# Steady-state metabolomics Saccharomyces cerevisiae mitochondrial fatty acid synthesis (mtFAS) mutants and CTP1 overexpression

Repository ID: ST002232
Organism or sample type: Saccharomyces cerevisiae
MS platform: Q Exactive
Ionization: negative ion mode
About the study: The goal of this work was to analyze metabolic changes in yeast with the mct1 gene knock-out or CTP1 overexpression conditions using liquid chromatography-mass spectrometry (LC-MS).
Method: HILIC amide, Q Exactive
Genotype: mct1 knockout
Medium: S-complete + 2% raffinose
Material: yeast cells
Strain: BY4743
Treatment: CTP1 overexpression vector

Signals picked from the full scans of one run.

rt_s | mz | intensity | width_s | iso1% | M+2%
670 | 95.025 | 3.3e6 | 16 | - | -
671 | 344.017 | 1.3e7 | 12 | - | -
671 | 71.014 | 1.3e7 | 29 | 6 | -
671 | 287.049 | 6.2e6 | 10 | 12 | -
671 | 129.039 | 6.1e6 | 9 | - | -
671 | 132.024 | 2.9e6 | 4 | - | -
671 | 320.987 | 7.8e6 | 10 | - | -
672 | 343.019 | 1.3e7 | 16 | - | -
672 | 321.985 | 1.1e7 | 10 | - | -
673 | 345.014 | 4.9e6 | 15 | 16 | -
673 | 115.921 | 4.9e6 | 4 | - | -
675 | 133.028 | 3.1e6 | 20 | - | -
675 | 113.036 | 1.3e7 | 11 | - | -
675 | 85.030 | 7.9e6 | 14 | - | -
675 | 173.009 | 6.1e6 | 15 | - | -
676 | 129.020 | 1.1e7 | 14 | - | -
677 | 158.010 | 1.1e7 | 17 | - | -
677 | 176.039 | 1.0e7 | 17 | - | -
677 | 274.961 | 6.5e6 | 18 | - | -
679 | 157.026 | 6.2e6 | 19 | - | -
679 | 366.048 | 3.0e6 | 26 | - | -
680 | 130.088 | 3.2e6 | 79 | 13 | -
681 | 132.026 | 7.9e6 | 2 | - | -
681 | 388.149 | 3.0e6 | 11 | - | -
682 | 361.138 | 3.5e6 | 11 | - | -
682 | 132.026 | 6.7e6 | 6 | - | -
682 | 432.139 | 5.9e6 | 11 | - | -
682 | 389.133 | 1.1e7 | 13 | - | -
683 | 243.083 | 5.2e6 | 11 | 16 | -
684 | 299.101 | 8.8e6 | 12 | - | -
684 | 365.051 | 5.6e6 | 27 | - | -
685 | 302.101 | 6.3e6 | 12 | - | -
685 | 411.165 | 3.4e6 | 12 | 20 | -
687 | 113.036 | 6.5e6 | 7 | - | -
687 | 132.026 | 5.0e6 | 6 | - | -
692 | 389.035 | 2.9e6 | 7 | 12 | -
692 | 346.029 | 3.1e6 | 8 | 11 | -
692 | 71.014 | 4.1e6 | 2 | - | -
693 | 113.036 | 4.5e6 | 1 | - | -
694 | 133.018 | 4.7e6 | 3 | 6 | -
694 | 303.023 | 3.0e6 | 7 | 11 | -
694 | 253.987 | 2.8e6 | 2 | - | -
695 | 113.036 | 4.0e6 | 12 | - | -
697 | 93.046 | 4.9e6 | 3 | - | -
698 | 137.036 | 4.8e6 | 11 | 9 | -
698 | 104.036 | 8.2e6 | 11 | - | -
698 | 110.073 | 2.8e6 | 4 | - | -
699 | 297.060 | 5.6e6 | 5 | 11 | -
699 | 347.087 | 1.2e7 | 6 | 12 | 7
699 | 169.986 | 5.8e6 | 11 | 6 | 9
699 | 96.960 | 5.6e6 | 2 | - | -
699 | 192.018 | 4.1e6 | 8 | 8 | 8
700 | 132.034 | 3.1e6 | 5 | - | -
701 | 267.963 | 8.3e6 | 9 | - | -
702 | 134.048 | 3.2e6 | 9 | 7 | -
702 | 214.049 | 9.7e6 | 9 | 6 | -
703 | 142.975 | 5.0e6 | 11 | - | -
704 | 352.945 | 2.9e6 | 8 | 10 | -
704 | 93.046 | 4.2e6 | 3 | - | -
706 | 134.916 | 2.9e6 | 19 | - | -
706 | 332.868 | 4.3e6 | 18 | - | -
706 | 428.847 | 4.2e6 | 12 | 7 | -
707 | 132.034 | 4.3e6 | 3 | - | -
708 | 115.004 | 1.6e7 | 3 | 4 | 1
709 | 504.749 | 4.4e6 | 13 | - | -
709 | 196.885 | 4.7e6 | 5 | - | -
710 | 116.929 | 4.7e6 | 7 | - | -
710 | 406.772 | 6.2e6 | 24 | 5 | -
710 | 316.854 | 4.5e6 | 16 | - | -
710 | 232.893 | 1.5e7 | 26 | - | -
711 | 618.598 | 3.7e6 | 22 | - | -
711 | 194.937 | 4.6e6 | 13 | - | -
711 | 392.756 | 2.8e6 | 24 | - | -
712 | 79.957 | 5.4e6 | 3 | - | -
713 | 482.674 | 1.0e7 | 23 | 7 | 52
714 | 161.046 | 4.1e6 | 13 | - | -
714 | 239.077 | 3.2e6 | 13 | - | -
715 | 97.960 | 5.5e6 | 7 | - | -
715 | 79.957 | 6.6e6 | 3 | - | -
719 | 156.991 | 7.5e6 | 9 | - | -
719 | 384.115 | 4.3e6 | 11 | - | -
719 | 441.071 | 3.0e6 | 7 | - | -
720 | 612.955 | 7.5e6 | 12 | 18 | -
720 | 402.133 | 4.1e6 | 11 | - | -
721 | 79.957 | 1.0e7 | 5 | - | -
721 | 97.960 | 9.5e6 | 7 | - | -
721 | 477.032 | 8.2e6 | 13 | - | -
721 | 575.009 | 4.5e6 | 10 | - | -
721 | 440.079 | 9.4e6 | 10 | - | -
721 | 387.114 | 8.1e6 | 13 | 18 | -
721 | 342.112 | 4.5e6 | 12 | 26 | -
722 | 650.911 | 3.9e6 | 12 | - | -
724 | 79.957 | 1.4e7 | 5 | - | -
724 | 408.759 | 9.5e6 | 21 | - | -
725 | 97.960 | 9.4e6 | 3 | - | -
725 | 194.937 | 6.1e6 | 12 | - | -
726 | 310.793 | 1.0e7 | 24 | - | -
726 | 446.716 | 8.9e6 | 22 | - | -
727 | 780.572 | 3.1e6 | 15 | - | -
727 | 544.683 | 9.0e6 | 19 | - | -
